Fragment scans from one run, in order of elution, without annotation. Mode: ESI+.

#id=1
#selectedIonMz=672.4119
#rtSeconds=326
|| m/z || Height ||
|| 177.1077 || 1000 ||
|| 283.1731 || 558 ||
|| 133.0807 || 530 ||
|| 239.1464 || 515 ||
|| 243.1194 || 510 ||
|| 221.1349 || 456 ||
|| 415.2538 || 399 ||
|| 371.2265 || 389 ||
|| 287.1461 || 354 ||
|| 375.2024 || 312 ||
|| 327.1999 || 310 ||
|| 331.1743 || 276 ||
|| 655.3845 || 245 ||
|| 195.1187 || 235 ||
END

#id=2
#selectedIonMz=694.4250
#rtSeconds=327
|| m/z || Height ||
|| 177.1074 || 1000 ||
|| 133.0803 || 591 ||
|| 283.1730 || 437 ||
|| 239.1460 || 367 ||
|| 287.1477 || 354 ||
|| 327.2007 || 310 ||
|| 331.1738 || 308 ||
|| 415.2528 || 297 ||
|| 371.2283 || 279 ||
|| 459.2815 || 273 ||
|| 221.1353 || 243 ||
|| 243.1194 || 219 ||
|| 195.1195 || 208 ||
|| 677.3989 || 197 ||
END

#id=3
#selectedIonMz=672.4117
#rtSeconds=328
|| m/z || Height ||
|| 177.1083 || 1000 ||
|| 327.2010 || 632 ||
|| 283.1736 || 593 ||
|| 375.2011 || 447 ||
|| 133.0807 || 430 ||
|| 243.1174 || 407 ||
|| 371.2269 || 357 ||
|| 459.2820 || 326 ||
|| 221.1369 || 295 ||
|| 287.1470 || 230 ||
|| 178.1143 || 211 ||
|| 463.2528 || 199 ||
|| 655.8843 || 194 ||
|| 239.1467 || 174 ||
END

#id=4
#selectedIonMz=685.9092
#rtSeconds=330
|| m/z || Height ||
|| 618.9063 || 1000 ||
|| 194.1111 || 611 ||
|| 619.9092 || 563 ||
|| 327.1983 || 491 ||
|| 133.0793 || 488 ||
|| 283.1724 || 461 ||
|| 415.2532 || 443 ||
|| 177.1099 || 401 ||
|| 239.1449 || 389 ||
|| 243.1219 || 374 ||
|| 600.8940 || 371 ||
|| 636.9118 || 359 ||
|| 375.1980 || 353 ||
|| 331.1763 || 329 ||
END

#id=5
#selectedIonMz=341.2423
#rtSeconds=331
|| m/z || Height ||
|| 154.1182 || 1000 ||
|| 171.1453 || 319 ||
|| 155.1214 || 120 ||
|| 155.1021 || 67 ||
|| 306.2038 || 61 ||
|| 225.0725 || 47 ||
|| 137.0905 || 46 ||
|| 172.1472 || 45 ||
|| 271.0652 || 41 ||
|| 200.9469 || 41 ||
|| 172.1281 || 40 ||
|| 151.0713 || 37 ||
|| 324.2150 || 36 ||
|| 193.0445 || 30 ||
END

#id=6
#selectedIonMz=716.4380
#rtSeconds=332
|| m/z || Height ||
|| 177.1090 || 1000 ||
|| 385.1859 || 739 ||
|| 239.1467 || 662 ||
|| 133.0808 || 624 ||
|| 419.2267 || 620 ||
|| 375.2015 || 575 ||
|| 195.1178 || 571 ||
|| 283.1728 || 568 ||
|| 371.2285 || 558 ||
|| 221.1349 || 537 ||
|| 331.1730 || 512 ||
|| 287.1431 || 432 ||
|| 327.2007 || 432 ||
|| 208.1254 || 418 ||
END

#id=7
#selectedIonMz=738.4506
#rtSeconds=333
|| m/z || Height ||
|| 177.1084 || 1000 ||
|| 283.1726 || 800 ||
|| 459.2807 || 711 ||
|| 371.2256 || 542 ||
|| 239.1451 || 535 ||
|| 133.0804 || 489 ||
|| 287.1482 || 460 ||
|| 221.1333 || 438 ||
|| 327.1997 || 436 ||
|| 272.1547 || 402 ||
|| 243.1198 || 366 ||
|| 331.1769 || 335 ||
|| 419.0266 || 325 ||
|| 351.2030 || 323 ||
END

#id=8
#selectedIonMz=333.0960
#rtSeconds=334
|| m/z || Height ||
|| 249.0367 || 1000 ||
|| 181.0450 || 235 ||
|| 250.0404 || 171 ||
|| 267.0480 || 70 ||
|| 271.0944 || 66 ||
|| 247.0570 || 58 ||
|| 198.9510 || 47 ||
|| 200.9295 || 43 ||
|| 232.9572 || 39 ||
|| 272.0970 || 39 ||
|| 214.9455 || 36 ||
|| 218.9419 || 28 ||
|| 177.0870 || 26 ||
|| 196.9367 || 24 ||
END

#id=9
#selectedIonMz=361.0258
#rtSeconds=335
|| m/z || Height ||
|| 194.1110 || 1000 ||
|| 331.0474 || 806 ||
|| 274.9134 || 717 ||
|| 344.9956 || 511 ||
|| 325.2893 || 464 ||
|| 347.0738 || 423 ||
|| 303.0509 || 323 ||
|| 331.0800 || 314 ||
|| 186.1447 || 289 ||
|| 301.0690 || 282 ||
|| 170.1143 || 280 ||
|| 260.8997 || 257 ||
|| 172.1288 || 256 ||
|| 179.0303 || 250 ||
END

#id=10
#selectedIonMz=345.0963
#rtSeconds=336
|| m/z || Height ||
|| 345.0965 || 1000 ||
|| 247.0576 || 988 ||
|| 177.0867 || 637 ||
|| 165.0495 || 488 ||
|| 155.1012 || 459 ||
|| 172.1276 || 439 ||
|| 205.0827 || 406 ||
|| 243.0979 || 371 ||
|| 206.0845 || 359 ||
|| 227.1969 || 335 ||
|| 225.0891 || 324 ||
|| 233.0800 || 318 ||
|| 271.0590 || 304 ||
|| 154.1192 || 247 ||
END

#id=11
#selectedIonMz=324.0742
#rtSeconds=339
|| m/z || Height ||
|| 198.9505 || 1000 ||
|| 216.9617 || 611 ||
|| 324.0751 || 470 ||
|| 171.1449 || 370 ||
|| 154.1171 || 171 ||
|| 285.2769 || 160 ||
|| 214.9463 || 158 ||
|| 199.9517 || 132 ||
|| 279.0920 || 117 ||
|| 217.9602 || 111 ||
|| 283.0468 || 89 ||
|| 301.0606 || 89 ||
|| 261.0736 || 89 ||
|| 200.9495 || 82 ||
END

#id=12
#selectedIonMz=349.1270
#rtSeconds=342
|| m/z || Height ||
|| 311.3113 || 1000 ||
|| 329.3220 || 965 ||
|| 330.3249 || 179 ||
|| 312.3138 || 158 ||
|| 227.2147 || 70 ||
|| 199.1839 || 68 ||
|| 309.2961 || 68 ||
|| 241.2317 || 59 ||
|| 245.2270 || 48 ||
|| 303.0498 || 39 ||
|| 245.1152 || 37 ||
|| 347.3333 || 34 ||
|| 186.1455 || 34 ||
|| 283.0947 || 34 ||
END

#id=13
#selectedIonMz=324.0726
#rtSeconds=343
|| m/z || Height ||
|| 171.1446 || 1000 ||
|| 198.9507 || 819 ||
|| 154.1179 || 586 ||
|| 216.9615 || 536 ||
|| 324.0739 || 418 ||
|| 285.2769 || 199 ||
|| 217.9600 || 99 ||
|| 172.1470 || 95 ||
|| 200.9480 || 86 ||
|| 199.9517 || 80 ||
|| 301.0566 || 76 ||
|| 283.0474 || 72 ||
|| 308.2220 || 70 ||
|| 214.9453 || 67 ||
END

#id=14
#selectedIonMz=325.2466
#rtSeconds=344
|| m/z || Height ||
|| 154.1178 || 1000 ||
|| 198.9502 || 412 ||
|| 216.9615 || 319 ||
|| 180.9402 || 265 ||
|| 196.9346 || 242 ||
|| 171.1442 || 203 ||
|| 155.1210 || 163 ||
|| 279.0908 || 92 ||
|| 198.9312 || 83 ||
|| 214.9458 || 83 ||
|| 182.9365 || 72 ||
|| 199.9494 || 71 ||
|| 232.9573 || 69 ||
|| 181.9405 || 68 ||
END

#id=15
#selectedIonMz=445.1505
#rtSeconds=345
|| m/z || Height ||
|| 445.1501 || 1000 ||
|| 359.1124 || 542 ||
|| 299.0902 || 296 ||
|| 371.1121 || 260 ||
|| 360.1160 || 150 ||
|| 316.0931 || 135 ||
|| 341.1016 || 96 ||
|| 313.1066 || 88 ||
|| 372.1162 || 76 ||
|| 317.0992 || 63 ||
|| 300.0933 || 54 ||
|| 353.1013 || 40 ||
|| 314.1084 || 24 ||
|| 342.1046 || 23 ||
END

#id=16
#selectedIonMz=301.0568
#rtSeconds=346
|| m/z || Height ||
|| 204.9325 || 1000 ||
|| 194.9363 || 900 ||
|| 132.9348 || 422 ||
|| 180.9400 || 376 ||
|| 214.9469 || 362 ||
|| 179.0319 || 308 ||
|| 168.0052 || 295 ||
|| 271.0948 || 295 ||
|| 273.0720 || 295 ||
|| 182.9208 || 284 ||
|| 169.9988 || 278 ||
|| 256.2612 || 268 ||
|| 284.2911 || 249 ||
|| 227.0329 || 246 ||
END

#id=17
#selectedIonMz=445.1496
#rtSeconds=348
|| m/z || Height ||
|| 316.0928 || 1000 ||
|| 299.0893 || 738 ||
|| 371.1118 || 404 ||
|| 359.1129 || 392 ||
|| 317.0989 || 297 ||
|| 313.1058 || 175 ||
|| 343.1169 || 173 ||
|| 287.0894 || 141 ||
|| 315.0840 || 101 ||
|| 167.0652 || 87 ||
|| 300.0934 || 87 ||
|| 285.0729 || 78 ||
|| 301.0691 || 78 ||
|| 360.1156 || 75 ||
END

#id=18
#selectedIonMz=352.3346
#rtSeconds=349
|| m/z || Height ||
|| 329.3225 || 1000 ||
|| 311.3112 || 866 ||
|| 312.3137 || 371 ||
|| 185.1662 || 332 ||
|| 330.3247 || 320 ||
|| 127.0888 || 316 ||
|| 199.1835 || 285 ||
|| 213.2003 || 270 ||
|| 157.1362 || 209 ||
|| 259.2436 || 204 ||
|| 171.1519 || 200 ||
|| 241.2312 || 197 ||
|| 352.3398 || 193 ||
|| 350.2293 || 170 ||
END

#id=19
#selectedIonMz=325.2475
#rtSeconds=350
|| m/z || Height ||
|| 154.1174 || 1000 ||
|| 198.9520 || 569 ||
|| 279.0933 || 560 ||
|| 203.0671 || 410 ||
|| 200.9486 || 372 ||
|| 155.1028 || 347 ||
|| 119.0838 || 286 ||
|| 171.1454 || 281 ||
|| 234.0057 || 272 ||
|| 225.8392 || 261 ||
|| 216.9620 || 259 ||
|| 235.8350 || 247 ||
|| 201.0421 || 238 ||
|| 214.9461 || 231 ||
END

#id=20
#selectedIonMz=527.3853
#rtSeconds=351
|| m/z || Height ||
|| 341.2422 || 1000 ||
|| 340.2589 || 869 ||
|| 342.2466 || 232 ||
|| 194.1100 || 119 ||
|| 508.3239 || 99 ||
|| 221.1337 || 87 ||
|| 509.3235 || 83 ||
|| 327.2224 || 81 ||
|| 521.0890 || 73 ||
|| 460.8157 || 71 ||
|| 279.0317 || 66 ||
|| 359.0093 || 64 ||
|| 455.9388 || 64 ||
|| 521.5934 || 63 ||
END

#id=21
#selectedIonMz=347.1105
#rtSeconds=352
|| m/z || Height ||
|| 311.3114 || 1000 ||
|| 329.3225 || 898 ||
|| 172.1295 || 281 ||
|| 155.1019 || 130 ||
|| 227.1978 || 126 ||
|| 325.2911 || 125 ||
|| 217.9536 || 101 ||
|| 313.2726 || 97 ||
|| 227.2145 || 94 ||
|| 347.1115 || 89 ||
|| 303.0490 || 77 ||
|| 127.0884 || 77 ||
|| 329.0641 || 58 ||
|| 200.1608 || 57 ||
END

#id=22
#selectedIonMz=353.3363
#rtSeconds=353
|| m/z || Height ||
|| 311.3113 || 1000 ||
|| 329.3221 || 975 ||
|| 312.3139 || 270 ||
|| 330.3250 || 255 ||
|| 353.3410 || 126 ||
|| 257.1143 || 86 ||
|| 309.2959 || 80 ||
|| 241.2307 || 79 ||
|| 240.1195 || 73 ||
|| 213.1997 || 69 ||
|| 199.1823 || 66 ||
|| 227.2162 || 63 ||
|| 127.0882 || 59 ||
|| 255.2470 || 53 ||
END

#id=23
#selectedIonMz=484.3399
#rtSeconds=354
|| m/z || Height ||
|| 297.2155 || 1000 ||
|| 311.2308 || 771 ||
|| 327.2266 || 583 ||
|| 341.2415 || 434 ||
|| 171.1456 || 422 ||
|| 313.2091 || 305 ||
|| 309.2167 || 188 ||
|| 323.2336 || 183 ||
|| 342.2458 || 181 ||
|| 445.7963 || 179 ||
|| 328.2299 || 175 ||
|| 157.1283 || 166 ||
|| 194.1097 || 163 ||
|| 140.1014 || 159 ||
END

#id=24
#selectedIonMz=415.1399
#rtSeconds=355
|| m/z || Height ||
|| 415.1383 || 1000 ||
|| 269.0784 || 717 ||
|| 329.1030 || 429 ||
|| 172.1284 || 410 ||
|| 412.2304 || 389 ||
|| 271.1511 || 316 ||
|| 359.0446 || 311 ||
|| 272.9361 || 301 ||
|| 311.0903 || 284 ||
|| 225.0416 || 271 ||
|| 397.1263 || 265 ||
|| 379.0373 || 212 ||
|| 355.1165 || 198 ||
|| 149.0182 || 196 ||
END

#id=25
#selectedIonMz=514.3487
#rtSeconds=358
|| m/z || Height ||
|| 171.1448 || 1000 ||
|| 154.1175 || 482 ||
|| 309.2154 || 248 ||
|| 211.0929 || 194 ||
|| 327.2266 || 194 ||
|| 341.2424 || 178 ||
|| 323.2316 || 156 ||
|| 211.1405 || 151 ||
|| 172.1486 || 119 ||
|| 305.2207 || 81 ||
|| 291.2054 || 76 ||
|| 324.2188 || 73 ||
|| 292.1897 || 70 ||
|| 291.0524 || 68 ||
END

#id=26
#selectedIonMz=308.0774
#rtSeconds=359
|| m/z || Height ||
|| 291.0516 || 1000 ||
|| 245.0087 || 877 ||
|| 211.0930 || 870 ||
|| 263.0197 || 456 ||
|| 165.0501 || 323 ||
|| 212.0963 || 126 ||
|| 292.0545 || 125 ||
|| 246.0120 || 100 ||
|| 183.0609 || 96 ||
|| 264.0237 || 60 ||
|| 293.0498 || 54 ||
|| 275.1987 || 46 ||
|| 247.0571 || 43 ||
|| 291.1937 || 41 ||
END

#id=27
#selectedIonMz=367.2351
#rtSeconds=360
|| m/z || Height ||
|| 200.1604 || 1000 ||
|| 176.1394 || 830 ||
|| 194.1107 || 469 ||
|| 183.1334 || 423 ||
|| 155.1015 || 391 ||
|| 279.0382 || 348 ||
|| 250.0404 || 316 ||
|| 244.1529 || 264 ||
|| 226.9096 || 219 ||
|| 261.0272 || 214 ||
|| 135.0746 || 178 ||
|| 271.0953 || 172 ||
|| 227.9168 || 169 ||
|| 249.0381 || 157 ||
END

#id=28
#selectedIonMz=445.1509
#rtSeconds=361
|| m/z || Height ||
|| 316.0929 || 1000 ||
|| 299.0901 || 708 ||
|| 359.1125 || 445 ||
|| 371.1119 || 401 ||
|| 317.0984 || 344 ||
|| 313.1056 || 177 ||
|| 343.1170 || 172 ||
|| 300.0936 || 150 ||
|| 301.0691 || 138 ||
|| 372.1156 || 118 ||
|| 360.1149 || 111 ||
|| 287.0896 || 101 ||
|| 286.0799 || 94 ||
|| 298.0831 || 81 ||
END

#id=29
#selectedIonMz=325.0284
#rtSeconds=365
|| m/z || Height ||
|| 291.0512 || 1000 ||
|| 211.0929 || 775 ||
|| 245.0086 || 226 ||
|| 292.0556 || 178 ||
|| 212.0956 || 135 ||
|| 285.2760 || 122 ||
|| 325.0294 || 118 ||
|| 263.0201 || 95 ||
|| 279.0917 || 86 ||
|| 277.2129 || 79 ||
|| 253.0724 || 78 ||
|| 171.1451 || 76 ||
|| 183.0973 || 70 ||
|| 293.2108 || 66 ||
END

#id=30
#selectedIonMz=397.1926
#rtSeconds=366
|| m/z || Height ||
|| 200.1610 || 1000 ||
|| 222.1430 || 333 ||
|| 201.1640 || 165 ||
|| 194.1114 || 158 ||
|| 183.1336 || 110 ||
|| 335.0575 || 107 ||
|| 395.2210 || 66 ||
|| 310.1567 || 65 ||
|| 195.1176 || 59 ||
|| 165.1216 || 54 ||
|| 299.0846 || 50 ||
|| 354.0526 || 43 ||
|| 311.1652 || 40 ||
|| 223.1459 || 38 ||
END

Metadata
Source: Aspergillus terreus
Acquired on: impact II
This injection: method: impact II; medium: AF6; strain: NIH2624
Title: Aspergillus terreus NIH2624 in different media
Tags: Aspergillus terreus NIH2624, Aspergillus
MassIVE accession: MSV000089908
